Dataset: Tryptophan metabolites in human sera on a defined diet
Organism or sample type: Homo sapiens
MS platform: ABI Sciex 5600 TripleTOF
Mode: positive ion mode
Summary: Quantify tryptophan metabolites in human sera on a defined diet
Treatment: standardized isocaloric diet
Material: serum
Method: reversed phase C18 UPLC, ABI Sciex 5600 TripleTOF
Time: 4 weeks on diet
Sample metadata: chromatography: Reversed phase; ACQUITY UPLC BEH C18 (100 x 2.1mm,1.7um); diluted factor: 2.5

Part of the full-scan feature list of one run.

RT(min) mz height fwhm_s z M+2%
3.80 369.394 2.1e2 16 - -
3.80 392.334 2.1e2 18 - -
3.80 270.919 1.9e2 21 - -
3.80 193.940 1.6e2 23 - -
3.80 279.192 1.6e2 14 - -
3.80 196.124 1.4e2 14 - -
3.80 135.058 1.2e2 9 - -
3.80 239.266 1.1e2 25 - -
3.80 143.946 1.1e2 23 - -
3.80 179.092 9.7e1 18 - -
3.80 111.972 9.4e1 60 - -
3.80 167.124 8.9e1 16 - -
3.80 178.141 8.6e1 44 - -
3.80 309.876 8.5e1 16 - -
3.80 185.004 7.7e1 7 - -
3.80 184.902 7.1e1 16 - -
3.80 227.159 6.1e1 18 - -
3.80 293.887 5.5e1 9 - -
3.84 163.092 6.2e2 9 - -
3.84 135.093 5.6e2 14 - -
3.84 153.106 3.4e2 9 - -
3.84 91.061 2.1e2 16 - -
3.84 126.980 2.0e2 21 - -
3.84 93.077 1.7e2 9 - -
3.84 102.100 1.3e2 48 - -
3.84 125.107 8.7e1 34 - -
3.84 151.053 7.9e1 16 - -
3.84 210.136 5.6e1 46 - -
3.84 202.127 5.0e1 16 - -
3.87 210.945 5.5e2 23 - -
3.87 177.109 4.2e2 16 - -
3.87 271.144 4.0e2 9 - -
3.87 355.112 2.2e2 21 - -
3.87 126.970 1.4e2 21 - -
3.87 464.497 7.8e1 11 - -
3.91 137.074 3.7e2 14 - -
3.91 68.998 4.8e1 44 - -
3.95 236.969 5.3e2 16 - -
3.95 158.132 5.2e2 9 - -
3.95 64.002 5.0e2 14 - -
3.95 322.905 2.6e2 16 - -
3.95 128.982 2.4e2 46 - -
3.95 111.054 2.4e2 23 - -
3.95 182.982 2.3e2 11 - -
3.95 127.087 2.1e2 9 - -
3.95 147.129 2.1e2 11 - -
3.95 187.080 2.0e2 9 - -
3.95 75.950 1.7e2 16 - -
3.95 103.049 1.7e2 16 - -
3.95 94.073 1.1e2 53 - -
3.95 146.075 1.0e2 16 - -
3.95 88.082 8.1e1 25 - -
3.99 136.934 2.4e2 28 - -
3.99 200.096 1.4e2 28 - -
3.99 115.097 1.0e2 44 - -
3.99 164.089 1.0e2 32 - -
3.99 133.039 8.7e1 28 - -
3.99 111.126 5.7e1 34 - -
4.03 197.937 1.4e2 30 - -
4.03 223.089 6.6e1 11 - -
4.03 81.023 5.9e1 62 - -
4.07 201.131 3.7e2 9 - -
4.07 254.122 1.6e2 9 - -
4.07 141.081 1.6e2 21 - -
4.07 155.096 1.2e2 16 - -
4.07 179.087 9.1e1 18 - -
4.07 160.111 8.6e1 25 - -
4.07 135.130 7.1e1 11 - -
4.07 194.102 6.6e1 23 - -
4.07 102.063 6.2e1 25 - -
4.07 218.952 6.0e1 18 - -
4.10 105.079 7.3e2 16 - -
4.10 81.076 4.3e2 14 - -
4.10 79.060 3.0e2 9 - -
4.10 53.016 2.4e2 51 - -
4.10 125.072 2.0e2 16 - -
4.10 207.018 1.7e2 9 - -
4.10 97.072 1.2e2 23 - -
4.10 144.079 1.2e2 57 - -
4.10 138.068 1.1e2 30 - -
4.10 134.083 8.6e1 34 - -
4.10 265.053 5.0e1 14 - -
4.10 84.087 4.7e1 30 - -
4.14 137.073 4.5e2 9 - -
4.14 109.074 4.0e2 16 - -
4.14 115.050 4.0e2 7 - -
4.14 87.051 3.7e2 12 - -
4.14 391.330 3.6e2 16 - -
4.14 313.181 3.4e2 18 - -
4.14 225.282 2.8e2 44 - -
4.14 234.118 2.0e2 16 - -
4.14 270.309 1.6e2 32 - -
4.14 170.134 1.5e2 12 - -
4.14 104.017 1.3e2 34 - -
4.14 132.976 1.2e2 37 - -
4.14 171.165 1.2e2 32 - -
4.14 124.050 1.2e2 30 - -
4.14 162.013 8.8e1 18 - -
4.14 157.100 7.6e1 30 - -
4.14 189.030 6.5e1 18 - -
4.14 217.883 6.4e1 34 - -
4.14 105.964 6.2e1 25 - -
4.18 125.977 1.0e2 69 - -
4.18 371.360 7.5e1 14 - -
4.18 118.948 6.8e1 85 - -
4.18 85.947 6.6e1 57 - -
4.22 155.121 4.7e2 14 - -
4.22 205.109 3.0e2 30 - -
4.22 137.109 2.8e2 12 - -
4.22 171.120 2.6e2 16 - -
4.22 341.133 2.6e2 16 - -
4.22 142.979 2.5e2 39 - -
4.22 154.104 2.4e2 14 - -
4.22 239.113 2.4e2 34 - -
4.22 351.346 2.3e2 23 - -
4.22 145.063 2.3e2 25 - -
4.22 93.077 2.2e2 16 - -
4.22 101.972 1.9e2 14 - -
4.22 221.139 1.6e2 9 - -
4.22 139.052 1.5e2 16 - -
4.22 225.983 1.5e2 25 - -
4.22 133.942 1.4e2 18 - -
4.22 182.099 1.4e2 28 - -
4.22 109.110 1.3e2 48 - -
4.22 384.345 1.2e2 32 - -
4.22 153.068 1.2e2 14 - -
4.22 188.115 1.1e2 12 - -
4.22 109.038 1.0e2 25 - -
4.22 185.945 1.0e2 25 - -
4.22 99.957 9.4e1 25 - -
4.22 155.017 8.2e1 41 - -
4.22 130.020 8.0e1 21 - -
4.22 143.121 7.5e1 16 - -
4.22 121.039 6.8e1 23 - -
4.22 117.065 5.1e1 23 - -
4.22 100.119 4.7e1 39 - -
4.26 126.976 3.1e2 37 - -
4.26 234.006 1.2e2 9 - -
4.26 231.141 8.5e1 14 - -
4.26 132.015 7.0e1 64 - -
4.26 186.132 6.7e1 62 - -
4.30 211.117 5.2e2 9 - -
4.30 153.106 3.7e2 11 - -
4.30 283.209 2.5e2 14 - -
4.30 163.092 1.8e2 11 - -
4.30 102.962 8.5e1 46 - -
4.33 305.192 5.2e2 11 - -
4.33 139.088 5.2e2 9 - -
4.33 128.118 3.4e2 11 - -
4.33 111.090 1.8e2 14 - -
4.33 138.105 1.7e2 11 - -
4.33 174.072 1.2e2 28 - -
4.33 56.015 4.3e1 28 - -
4.37 141.972 4.6e2 34 - -
4.37 279.126 3.2e2 11 - -
4.37 126.066 3.0e2 18 - -
4.37 183.123 2.6e2 14 - -
4.37 369.393 2.0e2 11 - -
4.37 354.361 1.9e2 18 - -
4.37 140.998 1.9e2 23 - -
4.37 258.915 1.8e2 16 - -
4.37 174.131 1.8e2 14 - -
4.37 327.116 1.7e2 41 - -
4.37 235.197 1.6e2 16 - -
4.37 163.956 1.5e2 30 - -
4.37 172.994 1.4e2 25 - -
4.37 369.358 1.3e2 16 - -
4.37 262.886 1.3e2 25 - -
4.37 113.045 1.3e2 25 - -
4.37 147.059 1.2e2 14 - -
4.37 223.090 1.2e2 18 - -
4.37 168.118 1.2e2 18 - -
4.37 151.936 1.2e2 23 - -
4.37 101.948 1.2e2 18 - -
4.37 116.984 1.2e2 39 - -
4.37 158.018 1.2e2 28 - -
4.37 303.919 1.1e2 46 - -
4.37 215.995 1.0e2 28 - -
4.37 201.029 1.0e2 16 - -
4.37 152.084 9.8e1 21 - -
4.37 215.110 9.3e1 23 - -
4.37 159.128 9.0e1 11 - -
4.37 98.068 8.6e1 110 - -
4.37 185.005 6.5e1 34 - -
4.37 150.143 6.1e1 28 - -
4.37 270.920 5.2e1 21 - -
4.41 107.058 3.6e2 16 - -
4.41 139.020 2.1e2 18 - -
4.41 121.112 6.5e1 99 - -
4.41 172.011 6.2e1 23 - -
4.45 200.152 3.5e2 21 - -
4.45 199.119 2.8e2 12 - -
4.45 198.101 2.3e2 7 - -
4.45 209.100 1.8e2 18 - -
4.45 358.246 1.8e2 18 - -
4.45 197.935 1.6e2 11 - -
4.45 179.092 1.5e2 12 - -
4.45 193.141 1.4e2 21 - -
4.45 90.514 1.4e2 41 - -
4.45 172.113 1.3e2 57 - -
4.45 139.055 1.0e2 18 - -
4.45 140.085 9.6e1 34 - -
4.45 158.169 9.4e1 28 - -
4.45 125.996 7.0e1 28 - -
4.45 185.207 6.8e1 16 - -
4.45 243.915 5.8e1 16 - -
4.45 70.069 5.2e1 18 - -
4.49 137.109 3.6e2 18 - -
4.49 197.111 2.9e2 9 - -
4.49 271.294 1.1e2 64 - -
4.49 184.116 7.2e1 32 - -
4.49 88.083 3.7e1 18 - -
4.53 227.157 2.2e2 18 - -
4.53 125.108 1.7e2 14 - -
4.53 235.193 1.6e2 32 - -
4.53 208.118 1.3e2 18 - -
4.53 107.095 1.2e2 7 - -
4.53 224.152 9.1e1 21 - -
4.53 162.012 8.6e1 14 - -
4.53 261.158 7.8e1 23 - -
4.53 133.042 7.8e1 37 - -
4.53 154.982 7.6e1 18 - -
4.53 97.109 7.5e1 30 - -
4.53 245.919 7.4e1 16 - -
4.53 172.151 6.6e1 32 - -
4.53 146.073 6.4e1 23 - -
4.53 144.998 3.8e1 14 - -
4.56 180.118 5.0e2 9 - -
4.56 95.093 3.1e2 14 - -
4.56 158.133 2.8e2 9 - -
4.56 146.947 5.2e1 14 - -
4.56 218.952 5.1e1 30 - -
4.60 119.097 1.4e2 53 - -
4.60 108.090 9.8e1 21 - -
4.60 142.100 8.5e1 32 - -
4.60 160.977 7.9e1 30 - -
4.60 143.095 7.8e1 21 - -
4.60 165.109 7.2e1 32 - -
4.60 138.002 6.9e1 21 - -
4.60 153.074 5.8e1 14 - -
4.60 123.127 5.4e1 28 - -
4.64 125.072 1.3e2 21 - -
4.64 206.108 4.9e1 23 - -
4.68 213.134 6.9e2 11 - -
4.68 153.106 3.9e2 9 - -
4.68 353.358 3.8e2 16 - -
4.68 177.109 3.0e2 11 - -
4.68 465.500 2.8e2 11 - -
4.68 225.283 2.3e2 37 - -
4.68 153.142 1.3e2 18 - -
4.68 243.163 1.1e2 16 - -
4.68 297.293 1.0e2 25 - -
4.68 381.324 6.7e1 32 - -
4.72 241.278 1.9e2 16 - -
4.72 239.262 8.7e1 16 - -
4.72 209.139 7.4e1 30 - -
4.76 234.009 3.0e2 18 - -
4.76 120.055 2.4e2 9 - -
4.76 239.116 2.4e2 21 - -
4.76 384.347 1.5e2 25 - -
4.76 163.128 9.1e1 14 - -
4.76 355.110 7.1e1 18 - -
4.76 193.111 5.6e1 28 - -
4.76 464.493 5.2e1 14 - -
4.79 327.241 6.8e2 7 - -
4.79 391.332 4.6e2 18 - -
4.79 77.044 4.4e2 11 - -
4.79 335.165 1.9e2 46 - -
4.79 371.146 1.6e2 51 - -
4.79 383.340 1.5e2 37 - -
4.79 367.342 1.5e2 21 - -
4.79 152.086 1.1e2 12 - -
4.79 355.153 9.0e1 21 - -
4.79 195.137 8.1e1 18 - -
4.79 151.125 6.9e1 23 - -
4.83 245.163 5.7e2 9 - -
4.91 129.081 3.6e2 21 - -
4.91 84.051 2.0e2 21 - -
4.91 219.136 1.8e2 11 - -
4.91 177.073 1.8e2 11 - -
4.91 190.109 1.7e2 14 - -
4.91 242.283 9.8e1 28 - -
4.91 138.991 9.0e1 37 - -
4.91 125.998 9.0e1 85 - -
4.91 257.207 8.6e1 32 - -
4.91 109.075 7.6e1 14 - -
4.91 251.120 6.6e1 18 - -
4.91 196.932 6.4e1 11 - -
4.91 198.133 5.1e1 18 - -
4.95 171.117 2.7e2 16 - -
4.95 91.061 2.7e2 23 - -
4.95 143.048 8.7e1 110 - -
4.95 212.904 7.3e1 37 - -
4.95 197.104 6.8e1 11 - -
4.95 154.103 6.4e1 16 - -
4.95 142.099 5.7e1 14 - -
4.95 153.070 5.6e1 11 - -
4.95 91.512 5.2e1 32 - -
4.99 95.093 2.0e2 11 - -
4.99 137.073 1.7e2 14 - -
4.99 129.983 1.1e2 9 - -
4.99 138.001 1.1e2 11 - -
4.99 279.191 9.3e1 32 - -
4.99 182.099 9.2e1 11 - -
4.99 327.120 8.6e1 30 - -
4.99 159.128 7.8e1 18 - -
4.99 182.980 7.6e1 23 - -
5.02 150.105 1.1e2 11 - -
5.02 83.946 5.3e1 67 - -
5.06 102.021 1.1e2 11 - -
5.10 101.068 4.6e2 16 - -
5.10 111.054 4.3e2 16 - -
5.10 129.066 4.3e2 12 - -
5.10 148.054 2.7e2 14 - -
5.10 146.073 2.4e2 11 - -
5.10 172.009 9.4e1 25 - -
5.10 206.115 9.4e1 23 - -
5.10 113.045 7.5e1 12 - -
5.10 243.913 7.0e1 16 - -
5.10 152.085 6.8e1 18 - -
5.10 125.976 5.5e1 23 - -
5.10 197.936 5.1e1 23 - -
5.10 97.072 4.1e1 18 - -
5.14 166.103 5.9e2 12 - -
5.14 235.196 1.5e2 34 - -
5.14 369.393 6.0e1 18 - -
5.18 156.117 5.1e2 16 - -
5.18 197.108 2.2e2 9 - -
5.18 200.112 4.8e1 14 - -
5.22 194.100 9.2e1 23 - -
5.25 215.149 4.1e2 25 - -
5.25 190.070 4.1e2 9 - -
5.25 225.137 4.0e2 14 - -
5.25 230.126 9.3e1 16 - -
5.25 229.169 7.5e1 14 - -
5.25 172.115 7.0e1 18 - -
5.25 75.951 6.0e1 41 - -
5.25 124.052 5.0e1 23 - -
5.29 137.108 3.1e2 7 - -
5.29 155.123 1.7e2 9 - -
5.29 239.261 1.2e2 16 - -
5.29 157.100 1.0e2 37 - -
5.29 155.097 9.3e1 41 - -
5.29 153.071 8.9e1 21 - -
5.29 122.092 7.9e1 28 - -
5.33 223.932 6.4e1 11 - -
5.37 158.096 7.9e1 39 - -
5.37 188.078 7.4e1 18 - -
5.37 155.017 5.5e1 37 - -
5.41 105.078 6.8e2 11 - -
5.41 243.150 5.8e2 16 - -
5.41 81.076 5.6e2 12 - -
5.41 79.060 4.9e2 14 - -
5.41 127.051 4.1e2 9 - -
5.41 283.147 3.7e2 14 - -
5.41 267.210 2.7e2 9 - -
5.41 312.275 1.4e2 14 - -
5.41 167.089 1.4e2 12 - -
5.41 56.053 1.0e2 41 - -
5.41 215.996 1.0e2 9 - -
5.41 221.178 8.5e1 44 - -
5.41 201.030 6.5e1 16 - -
5.45 126.971 3.5e2 18 - -
5.45 267.151 2.5e2 11 - -
5.45 202.127 1.9e2 7 - -
5.45 195.120 1.8e2 14 - -
5.45 180.122 1.1e2 23 - -
5.45 207.121 1.1e2 25 - -
5.45 137.075 1.0e2 37 - -
5.45 172.151 9.6e1 41 - -
5.45 143.095 9.2e1 16 - -
5.45 241.909 9.0e1 21 - -
5.45 255.259 8.7e1 14 - -
5.45 187.979 7.5e1 23 - -
5.45 185.006 7.4e1 7 - -
5.45 121.076 6.0e1 16 - -
5.45 98.068 5.3e1 14 - -
5.48 235.123 1.6e2 55 - -
5.48 68.998 5.5e1 64 - -
5.48 171.095 5.1e1 14 - -
5.48 182.101 4.9e1 18 - -
5.48 167.050 4.2e1 18 - -
5.52 355.111 6.5e1 30 - -
5.56 153.106 7.1e2 9 - -
5.56 142.136 7.1e2 11 - -
5.56 135.093 4.0e2 9 - -
5.56 209.140 4.0e2 21 - -
5.56 125.108 3.8e2 11 - -
5.56 208.156 2.0e2 9 - -
5.56 154.105 1.3e2 21 - -
5.56 79.005 6.2e1 34 - -
5.60 107.094 1.8e2 9 - -
5.60 113.117 8.9e1 62 - -
5.60 84.952 7.7e1 23 - -
5.60 146.947 5.5e1 51 - -
5.64 149.074 3.8e2 14 - -
5.64 101.031 1.4e2 9 - -
5.64 172.008 6.9e1 28 - -
5.64 148.948 5.3e1 28 - -
5.68 177.073 1.8e2 21 - -
